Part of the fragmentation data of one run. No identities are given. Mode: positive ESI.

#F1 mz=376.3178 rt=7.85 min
- 57.0702 | 16
- 71.0858 | 89
- 269.1148 | 17
- 362.0757 | 17
- 376.3170 | 999

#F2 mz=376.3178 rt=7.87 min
- 99.0787 | 125
- 175.0945 | 18
- 273.1125 | 49
- 283.8651 | 79
- 285.1419 | 28
- 358.3114 | 31
- 376.3171 | 999

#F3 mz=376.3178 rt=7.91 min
- 161.0932 | 100
- 245.0446 | 39
- 376.3182 | 999

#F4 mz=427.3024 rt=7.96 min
- 84.9786 | 23
- 103.0365 | 22
- 147.0975 | 16
- 249.3115 | 9
- 308.1201 | 7
- 311.2949 | 35
- 326.3271 | 6
- 354.3693 | 10
- 409.2244 | 5
- 411.2513 | 15
- 420.3223 | 23
- 427.3023 | 999

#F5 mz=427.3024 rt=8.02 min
- 103.0390 | 41
- 207.1230 | 23
- 217.1900 | 56
- 308.1194 | 20
- 427.3023 | 999

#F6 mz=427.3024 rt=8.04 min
- 103.0366 | 226
- 163.0728 | 123
- 175.1450 | 87
- 326.2518 | 31
- 368.1461 | 56
- 427.3011 | 999

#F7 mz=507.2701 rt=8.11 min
- 55.0557 | 244
- 57.0702 | 622
- 168.0775 | 419
- 255.2059 | 261
- 343.3806 | 66
- 359.1843 | 81
- 372.7404 | 109
- 429.2884 | 68
- 451.9797 | 28
- 463.1899 | 690
- 507.2664 | 999

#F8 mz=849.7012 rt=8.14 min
- 104.1078 | 194
- 184.0724 | 999
- 185.0735 | 79
- 635.3814 | 41
- 665.5433 | 89
- 740.3363 | 114
- 849.6964 | 677

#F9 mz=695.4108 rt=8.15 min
- 89.0584 | 12
- 134.0871 | 19
- 177.1104 | 68
- 257.7604 | 8
- 267.1790 | 27
- 295.0515 | 46
- 311.2019 | 10
- 393.7947 | 14
- 396.2335 | 41
- 403.2153 | 6
- 427.2325 | 40
- 438.3653 | 60
- 614.3467 | 28
- 614.3766 | 8
- 628.4268 | 18
- 634.3295 | 6
- 635.3892 | 16
- 679.4086 | 21
- 680.4108 | 13
- 695.4100 | 999

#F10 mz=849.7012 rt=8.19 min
- 184.0722 | 999
- 185.0755 | 105
- 484.5355 | 105
- 637.3916 | 81
- 849.6973 | 848

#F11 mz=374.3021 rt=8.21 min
- 71.0491 | 56
- 81.0687 | 23
- 83.0473 | 84
- 120.0698 | 52
- 303.2963 | 63
- 329.2074 | 37
- 357.2971 | 153
- 358.2832 | 54
- 374.3019 | 999

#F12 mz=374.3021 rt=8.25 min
- 133.0853 | 262
- 151.0968 | 87
- 193.0887 | 20
- 208.0588 | 100
- 237.1284 | 69
- 331.1854 | 204
- 374.3015 | 999

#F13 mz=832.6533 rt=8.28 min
- 184.0728 | 204
- 224.1357 | 152
- 465.3381 | 46
- 703.4102 | 246
- 747.4696 | 154
- 773.5789 | 601
- 774.3278 | 34
- 804.5020 | 58
- 832.6548 | 999

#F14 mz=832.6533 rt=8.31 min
- 184.0725 | 985
- 184.1570 | 53
- 221.1543 | 94
- 445.2403 | 91
- 521.2761 | 339
- 591.4286 | 88
- 696.4777 | 88
- 704.1588 | 91
- 773.5840 | 338
- 774.5645 | 162
- 775.5853 | 50
- 830.7592 | 138
- 830.8060 | 99
- 832.6513 | 999

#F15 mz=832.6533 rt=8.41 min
- 184.0723 | 613
- 773.5801 | 550
- 774.2005 | 49
- 774.5875 | 236
- 814.4523 | 126
- 832.6491 | 999

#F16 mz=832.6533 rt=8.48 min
- 117.0904 | 50
- 184.0724 | 237
- 185.0783 | 208
- 443.0872 | 60
- 773.5776 | 384
- 774.5805 | 62
- 775.5684 | 46
- 783.5414 | 39
- 832.6518 | 999

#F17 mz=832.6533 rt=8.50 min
- 184.0721 | 212
- 532.2549 | 24
- 549.2653 | 50
- 575.8438 | 23
- 662.4399 | 19
- 773.5769 | 81
- 774.5817 | 37
- 832.6516 | 999

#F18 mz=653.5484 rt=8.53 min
- 67.0540 | 201
- 85.0648 | 72
- 89.0584 | 372
- 97.0998 | 293
- 136.1191 | 88
- 137.1313 | 121
- 141.1253 | 421
- 175.1451 | 58
- 179.1310 | 78
- 194.1214 | 86
- 270.2269 | 87
- 293.2819 | 114
- 329.3047 | 174
- 367.2927 | 295
- 367.3209 | 564
- 368.3260 | 103
- 421.3282 | 141
- 459.2780 | 127
- 471.7896 | 426
- 529.2833 | 149
- 637.2954 | 32
- 653.5446 | 999

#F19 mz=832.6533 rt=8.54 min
- 86.0950 | 41
- 103.0367 | 44
- 133.0834 | 71
- 184.0726 | 999
- 290.0928 | 62
- 501.2295 | 50
- 773.4769 | 44
- 773.5791 | 313
- 774.5814 | 145

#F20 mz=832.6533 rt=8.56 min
- 175.1316 | 209
- 184.0724 | 874
- 440.3239 | 53
- 506.3619 | 255
- 507.3662 | 168
- 651.5326 | 62
- 731.7858 | 100
- 749.4666 | 145
- 773.5640 | 56
- 773.5977 | 78
- 774.5792 | 138
- 779.3772 | 119
- 798.3876 | 174
- 816.5056 | 96
- 832.6534 | 999

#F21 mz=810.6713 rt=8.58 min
- 71.0475 | 13
- 84.0895 | 92
- 86.0964 | 40
- 184.0741 | 167
- 185.0779 | 115
- 271.2386 | 25
- 345.2494 | 19
- 483.9140 | 22
- 497.3733 | 70
- 535.3902 | 104
- 609.5919 | 34
- 623.4799 | 14
- 625.5550 | 52
- 652.4072 | 26
- 662.8705 | 61
- 683.5971 | 23
- 697.3401 | 25
- 767.1271 | 17
- 771.5191 | 67
- 790.9230 | 30
- 802.4261 | 39
- 810.6710 | 999

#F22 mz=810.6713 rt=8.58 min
- 57.0678 | 42
- 86.0935 | 91
- 87.0988 | 43
- 89.0589 | 120
- 104.1054 | 203
- 106.1126 | 70
- 115.0736 | 88
- 124.9987 | 91
- 166.0594 | 43
- 184.0729 | 999
- 208.0099 | 72
- 258.1045 | 70
- 262.9595 | 98
- 302.1486 | 135
- 339.9670 | 51
- 340.0018 | 46
- 369.3373 | 53
- 534.3911 | 153
- 601.1079 | 43
- 754.5264 | 48
- 810.6705 | 481

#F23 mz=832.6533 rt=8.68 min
- 86.0935 | 187
- 135.1152 | 64
- 184.0711 | 999
- 748.5242 | 111
- 767.8145 | 51
- 773.5751 | 123
- 774.5892 | 44
- 775.5830 | 80
- 788.1063 | 63
- 817.5879 | 90
- 832.6518 | 758

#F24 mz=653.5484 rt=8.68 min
- 74.0683 | 187
- 95.0835 | 205
- 97.1009 | 284
- 134.0896 | 136
- 135.1154 | 277
- 137.1306 | 317
- 143.0824 | 81
- 149.1361 | 64
- 204.1810 | 60
- 219.1794 | 97
- 223.0908 | 208
- 269.2265 | 61
- 280.2284 | 136
- 284.2097 | 60
- 325.1230 | 93
- 326.3820 | 75
- 353.2153 | 62
- 367.3176 | 192
- 368.3156 | 166
- 406.3162 | 188
- 636.3879 | 67
- 653.5478 | 999

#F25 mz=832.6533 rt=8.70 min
- 86.0937 | 44
- 101.0598 | 45
- 171.9950 | 98
- 184.0728 | 374
- 291.2152 | 105
- 592.5815 | 16
- 695.7809 | 60
- 773.5847 | 142
- 774.4254 | 31
- 774.5806 | 208
- 774.8307 | 43
- 775.5175 | 17
- 775.5774 | 58
- 816.9382 | 43
- 832.6534 | 999

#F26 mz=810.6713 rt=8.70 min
- 86.0970 | 188
- 124.9980 | 64
- 184.0703 | 210
- 372.2549 | 85
- 534.3832 | 42
- 589.4757 | 118
- 611.5459 | 9
- 624.8688 | 115
- 626.5602 | 54
- 627.5823 | 68
- 732.5342 | 74
- 742.5281 | 28
- 751.5905 | 65
- 768.8666 | 21
- 795.4572 | 21
- 810.6697 | 999

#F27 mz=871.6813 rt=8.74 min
- 86.0927 | 40
- 184.0722 | 102
- 265.1892 | 230
- 595.1412 | 85
- 631.3419 | 232
- 688.6074 | 50
- 769.4714 | 55
- 773.4577 | 56
- 812.5869 | 428
- 813.5907 | 60
- 814.5412 | 25
- 814.6199 | 76
- 814.6599 | 56
- 830.1829 | 162
- 871.6770 | 999

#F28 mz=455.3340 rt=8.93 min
- 71.0841 | 125
- 101.0573 | 36
- 116.0783 | 75
- 147.0622 | 26
- 162.1328 | 43
- 205.0843 | 97
- 265.1698 | 28
- 320.8637 | 118
- 429.1514 | 37
- 440.2065 | 59
- 455.3351 | 999

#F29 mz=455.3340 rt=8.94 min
- 55.0178 | 999
- 123.0799 | 840
- 139.1112 | 693
- 200.0707 | 167
- 412.2463 | 730

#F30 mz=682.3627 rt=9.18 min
- 55.0539 | 248
- 157.0850 | 343
- 217.1914 | 277
- 228.1301 | 81
- 277.1553 | 176
- 328.2211 | 66
- 335.2133 | 129
- 337.0181 | 106
- 345.2506 | 80
- 470.2625 | 372
- 515.3477 | 100
- 527.2419 | 113
- 581.2194 | 129
- 581.2435 | 93
- 637.3016 | 920
- 637.4215 | 198
- 637.7299 | 74
- 638.3079 | 545
- 639.0228 | 111
- 641.3094 | 145
- 653.3217 | 143
- 682.3606 | 999

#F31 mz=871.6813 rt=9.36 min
- 86.0966 | 113
- 184.0728 | 74
- 465.0629 | 20
- 503.8398 | 66
- 506.3567 | 50
- 511.3124 | 18
- 688.5915 | 56
- 688.6292 | 42
- 690.6207 | 40
- 751.8832 | 21
- 780.9853 | 19
- 786.1434 | 73
- 812.5980 | 250
- 813.5396 | 40
- 813.5980 | 79
- 814.5809 | 20
- 842.5516 | 30
- 868.0355 | 24
- 871.6792 | 999

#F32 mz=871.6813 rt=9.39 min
- 83.0885 | 39
- 184.0721 | 20
- 242.1945 | 68
- 583.5148 | 55
- 688.5948 | 140
- 688.6152 | 106
- 689.6191 | 54
- 715.4311 | 102
- 803.6091 | 20
- 804.6238 | 37
- 805.6138 | 38
- 812.5942 | 107
- 813.1830 | 39
- 813.5948 | 44
- 814.5422 | 22
- 814.6042 | 69
- 816.5558 | 11
- 828.4869 | 10
- 857.6882 | 17
- 866.4711 | 117
- 866.5725 | 12
- 871.6786 | 999

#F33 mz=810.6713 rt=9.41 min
- 72.0795 | 44
- 104.1057 | 40
- 184.0733 | 270
- 199.0373 | 15
- 534.3856 | 50
- 625.5560 | 25
- 629.5451 | 12
- 699.3102 | 15
- 751.5494 | 22
- 752.5441 | 12
- 793.6661 | 15
- 810.6711 | 999

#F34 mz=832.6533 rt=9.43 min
- 184.0723 | 303
- 196.0720 | 34
- 298.1383 | 28
- 373.3182 | 19
- 446.2656 | 49
- 532.4160 | 14
- 551.2374 | 14
- 559.2906 | 20
- 592.5425 | 61
- 651.5378 | 14
- 732.3431 | 33
- 773.5254 | 20
- 773.5788 | 160
- 774.5840 | 138
- 815.6350 | 18
- 817.4598 | 15
- 827.7993 | 33
- 832.6550 | 999

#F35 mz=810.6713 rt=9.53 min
- 104.1061 | 41
- 156.0274 | 42
- 184.0723 | 307
- 185.0807 | 18
- 199.0332 | 21
- 223.9727 | 22
- 236.1362 | 20
- 454.7695 | 13
- 593.3961 | 17
- 625.5585 | 24
- 626.5590 | 18
- 627.5799 | 13
- 685.9359 | 28
- 727.4847 | 25
- 792.5846 | 36
- 810.6708 | 999

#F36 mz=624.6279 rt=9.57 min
- 85.0643 | 49
- 184.0722 | 22
- 203.1790 | 7
- 269.2237 | 40
- 285.2769 | 20
- 309.2569 | 32
- 311.2957 | 21
- 312.2973 | 37
- 340.3606 | 12
- 341.0149 | 9
- 341.3037 | 12
- 355.0758 | 22
- 358.3690 | 24
- 370.1826 | 18
- 415.2571 | 21
- 624.6267 | 999

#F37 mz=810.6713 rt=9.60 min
- 184.0732 | 388
- 245.1648 | 32
- 251.1811 | 71
- 397.2405 | 52
- 423.1030 | 16
- 515.3430 | 19
- 534.3837 | 36
- 626.5170 | 19
- 644.4874 | 28
- 728.0954 | 21
- 732.5480 | 23
- 746.9675 | 29
- 751.5425 | 24
- 752.0260 | 26
- 795.0437 | 49
- 796.5757 | 23
- 810.6705 | 999

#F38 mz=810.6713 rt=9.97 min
- 86.0957 | 57
- 100.0843 | 25
- 104.1056 | 46
- 131.0671 | 40
- 153.1468 | 41
- 184.0723 | 346
- 199.0370 | 28
- 534.3910 | 35
- 609.3067 | 19
- 627.5843 | 19
- 707.9645 | 20
- 752.5891 | 22
- 755.5397 | 29
- 810.6721 | 999

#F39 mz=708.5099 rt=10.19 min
- 153.0525 | 76
- 184.0723 | 50
- 221.1363 | 114
- 367.2134 | 44
- 411.2798 | 66
- 495.2664 | 167
- 551.3300 | 171
- 551.5721 | 42
- 552.3364 | 58
- 607.3887 | 228
- 608.3849 | 70
- 663.4498 | 999
- 664.4539 | 606
- 664.8306 | 51
- 665.4592 | 110
- 666.4615 | 47
- 693.3851 | 92
- 708.5069 | 462

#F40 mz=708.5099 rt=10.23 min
- 101.0944 | 50
- 133.0831 | 69
- 139.0362 | 67
- 251.1479 | 127
- 349.2658 | 46
- 507.8854 | 50
- 551.3300 | 111
- 551.3504 | 100
- 607.3893 | 218
- 608.3895 | 90
- 609.4259 | 58
- 630.4171 | 55
- 663.4535 | 999
- 664.4561 | 711
- 665.4617 | 170
- 708.5005 | 115

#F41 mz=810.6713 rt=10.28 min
- 104.1051 | 24
- 133.0871 | 13
- 155.0079 | 18
- 166.0591 | 8
- 184.0726 | 180
- 185.0735 | 12
- 197.0758 | 7
- 411.3790 | 12
- 505.2757 | 13
- 528.3325 | 9
- 534.3889 | 21
- 600.4852 | 8
- 625.5583 | 18
- 626.5491 | 7
- 763.8728 | 31
- 804.5255 | 10
- 810.6710 | 999

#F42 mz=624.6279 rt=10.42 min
- 97.1028 | 22
- 156.9882 | 23
- 183.1637 | 27
- 184.0732 | 64
- 210.1346 | 11
- 237.2207 | 21
- 269.2246 | 63
- 295.1653 | 13
- 311.2945 | 39
- 311.9781 | 11
- 323.1992 | 16
- 327.1884 | 30
- 340.3583 | 85
- 341.3595 | 86
- 365.3135 | 45
- 399.2754 | 35
- 534.4958 | 21
- 579.5442 | 15
- 582.3329 | 8
- 606.6204 | 11
- 607.5136 | 16
- 624.6281 | 999

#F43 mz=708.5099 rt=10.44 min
- 279.1416 | 59
- 384.0839 | 88
- 384.1393 | 69
- 495.2674 | 105
- 551.3348 | 41
- 552.3182 | 91
- 607.3939 | 310
- 608.3867 | 49
- 608.9021 | 51
- 609.3982 | 58
- 610.2747 | 42
- 663.3711 | 60
- 663.4508 | 999
- 664.4536 | 975
- 665.4591 | 169
- 708.5082 | 229

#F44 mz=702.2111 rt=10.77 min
- 73.0468 | 104
- 83.0855 | 92
- 147.0627 | 82
- 167.0564 | 76
- 218.0980 | 79
- 223.0639 | 427
- 281.0487 | 155
- 297.0826 | 292
- 298.0813 | 124
- 355.0688 | 620
- 356.0731 | 162
- 357.0674 | 82
- 371.1002 | 999
- 372.1015 | 316
- 373.0985 | 185
- 374.0980 | 75
- 429.0865 | 377
- 430.0893 | 196
- 431.0862 | 110
- 445.1192 | 285
- 446.1176 | 184
- 653.4564 | 82

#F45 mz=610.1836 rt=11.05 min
- 73.0469 | 81
- 147.0657 | 68
- 221.0830 | 293
- 222.0837 | 101
- 281.0506 | 177
- 282.0517 | 68
- 283.0484 | 56
- 355.0695 | 999
- 356.0693 | 424
- 357.0672 | 221
- 358.0671 | 55
- 400.9824 | 69
- 415.0375 | 46
- 416.0370 | 53
- 610.1837 | 172

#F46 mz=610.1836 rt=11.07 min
- 73.0471 | 999
- 74.0489 | 41
- 147.0653 | 266
- 221.0839 | 397
- 222.0843 | 98
- 266.9980 | 609
- 267.9989 | 156
- 268.9945 | 102
- 281.0509 | 313
- 282.0496 | 79
- 283.0486 | 97
- 326.9626 | 42
- 355.0693 | 198
- 356.0693 | 70
- 400.9827 | 122
- 401.9800 | 69
- 416.0323 | 42

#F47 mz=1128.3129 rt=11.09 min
- 207.0295 | 129
- 221.0840 | 145
- 224.0861 | 69
- 281.0498 | 463
- 295.1021 | 131
- 296.1061 | 67
- 341.0192 | 71
- 349.1987 | 82
- 355.0693 | 999
- 356.0728 | 232
- 370.1160 | 77
- 429.0892 | 659
- 430.0892 | 419
- 431.0798 | 71
- 432.0832 | 88
- 503.1040 | 170
- 504.1050 | 161
- 577.1208 | 88
- 578.1300 | 73
- 1112.2776 | 93
- 1113.2861 | 107
- 1128.3105 | 686

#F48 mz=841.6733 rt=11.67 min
- 146.9810 | 17
- 184.0730 | 313
- 184.2279 | 26
- 185.0779 | 53
- 259.2018 | 29
- 279.1418 | 41
- 514.2687 | 25
- 552.3313 | 51
- 658.6021 | 55
- 671.9283 | 19
- 748.8003 | 17
- 782.5106 | 17
- 782.6011 | 150
- 783.5646 | 22
- 784.5255 | 40
- 824.9885 | 28
- 841.6721 | 999

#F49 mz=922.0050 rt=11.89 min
- 789.9838 | 62
- 878.5201 | 15
- 905.4949 | 119
- 922.0089 | 999

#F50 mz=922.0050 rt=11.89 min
- 175.9876 | 168
- 184.0731 | 55
- 275.0347 | 41
- 319.2597 | 27
- 321.9250 | 69
- 325.2108 | 48
- 516.3336 | 22
- 632.5918 | 122
- 655.9672 | 36
- 679.5968 | 38
- 727.2113 | 45
- 753.4125 | 21
- 781.4709 | 16
- 844.4232 | 86
- 861.4647 | 39
- 914.9071 | 43
- 922.0078 | 999

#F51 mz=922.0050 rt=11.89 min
- 65.0213 | 176
- 99.0801 | 92
- 229.9240 | 134
- 284.0025 | 42
- 320.9110 | 53
- 343.0783 | 336
- 443.2937 | 111
- 502.9941 | 147
- 565.9384 | 53
- 569.2608 | 56
- 612.5518 | 80
- 678.9760 | 60
- 735.0664 | 207
- 789.9858 | 321
- 790.9998 | 59
- 922.0006 | 999

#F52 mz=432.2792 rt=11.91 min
- 89.0589 | 999
- 214.9117 | 223
- 219.8813 | 144
- 231.0683 | 148
- 256.8704 | 237
- 334.1512 | 200
- 417.1930 | 55

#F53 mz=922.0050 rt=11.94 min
- 467.2643 | 69
- 837.6323 | 80
- 855.5592 | 118
- 876.4622 | 47
- 876.6778 | 36
- 877.1629 | 88
- 922.0079 | 999

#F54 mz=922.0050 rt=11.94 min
- 155.9800 | 38
- 198.0720 | 12
- 235.1326 | 108
- 321.2497 | 24
- 377.2262 | 26
- 618.7166 | 15
- 677.9694 | 115
- 678.9537 | 35
- 723.4680 | 14
- 746.3862 | 40
- 769.8211 | 54
- 789.9756 | 73
- 922.0085 | 999

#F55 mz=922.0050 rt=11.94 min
- 149.9460 | 82
- 156.0757 | 244
- 229.9184 | 189
- 260.9961 | 232
- 320.9197 | 60
- 341.9074 | 113
- 461.9987 | 276
- 501.9502 | 288
- 545.9556 | 103
- 565.9648 | 215
- 566.9557 | 55
- 593.9551 | 244
- 605.9657 | 154
- 606.0329 | 30
- 675.9780 | 40
- 677.9736 | 197
- 678.9673 | 46
- 680.8463 | 48
- 720.6194 | 87
- 754.4119 | 120
- 789.9843 | 111
- 922.0071 | 999

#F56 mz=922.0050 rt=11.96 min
- 854.6349 | 49
- 863.6379 | 42
- 878.4273 | 33
- 886.2036 | 61
- 889.8376 | 85
- 905.6320 | 58
- 922.0085 | 999

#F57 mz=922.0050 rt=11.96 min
- 248.9115 | 106
- 341.1758 | 59
- 412.0482 | 50
- 451.2496 | 235
- 532.0305 | 34
- 566.2195 | 17
- 620.3698 | 52
- 649.6497 | 53
- 677.9762 | 82
- 738.6320 | 44
- 775.0245 | 17
- 831.8406 | 79
- 833.3453 | 43
- 844.3643 | 46
- 863.6383 | 86
- 922.0062 | 999

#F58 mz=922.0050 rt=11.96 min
- 157.1018 | 390
- 226.1713 | 80
- 229.9187 | 275
- 321.9291 | 92
- 341.9353 | 367
- 433.9441 | 206
- 436.9511 | 96
- 452.9334 | 220
- 453.9465 | 296
- 565.9686 | 100
- 633.5158 | 104
- 640.6199 | 87
- 675.9714 | 99
- 677.9686 | 57
- 678.9810 | 47
- 789.9872 | 779
- 790.9854 | 155
- 801.3655 | 66
- 808.0086 | 125
- 922.0093 | 999

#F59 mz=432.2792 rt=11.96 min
- 84.9598 | 638
- 89.0607 | 999
- 95.0488 | 414
- 164.0693 | 593
- 186.8623 | 243
- 211.8141 | 500
- 232.9899 | 286
- 245.8021 | 503
- 252.0128 | 192
- 311.7970 | 196

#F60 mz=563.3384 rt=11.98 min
- 133.0857 | 999
- 135.0914 | 160
- 175.0954 | 336
- 177.1140 | 120
- 178.1125 | 460
- 187.0972 | 69
- 285.1110 | 59
- 309.3287 | 149
- 420.7814 | 267
- 436.0403 | 136
- 484.0770 | 229
- 547.3306 | 709
- 548.8087 | 110
- 548.8901 | 61

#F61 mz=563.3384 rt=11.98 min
- 74.0672 | 316
- 89.0596 | 999
- 240.1127 | 330
- 295.0074 | 94
- 329.7510 | 41
- 351.1253 | 126
- 399.0408 | 96
- 487.0822 | 92

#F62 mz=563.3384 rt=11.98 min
- 71.0481 | 999
- 169.8407 | 376
- 296.7476 | 991
- 296.7890 | 42
- 309.7144 | 559
- 313.7012 | 195
- 316.7247 | 691
- 318.7742 | 384
- 328.0179 | 518

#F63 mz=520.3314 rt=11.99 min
- 74.0672 | 807
- 89.0586 | 999
- 133.0836 | 998
- 177.1130 | 129
- 178.1152 | 348
- 309.1891 | 296
- 314.8360 | 398
- 337.8586 | 184
- 371.1666 | 731
- 386.7085 | 768
- 386.7444 | 87
- 407.7220 | 555
- 447.6829 | 286
- 457.7023 | 197
- 460.9183 | 108
- 476.9710 | 154
- 495.7132 | 217
- 503.3017 | 326
- 504.3200 | 43
- 520.3245 | 597

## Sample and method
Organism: Tolypocladium inflatum
MS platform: 6545 Q-TOF LC/MS
Preparation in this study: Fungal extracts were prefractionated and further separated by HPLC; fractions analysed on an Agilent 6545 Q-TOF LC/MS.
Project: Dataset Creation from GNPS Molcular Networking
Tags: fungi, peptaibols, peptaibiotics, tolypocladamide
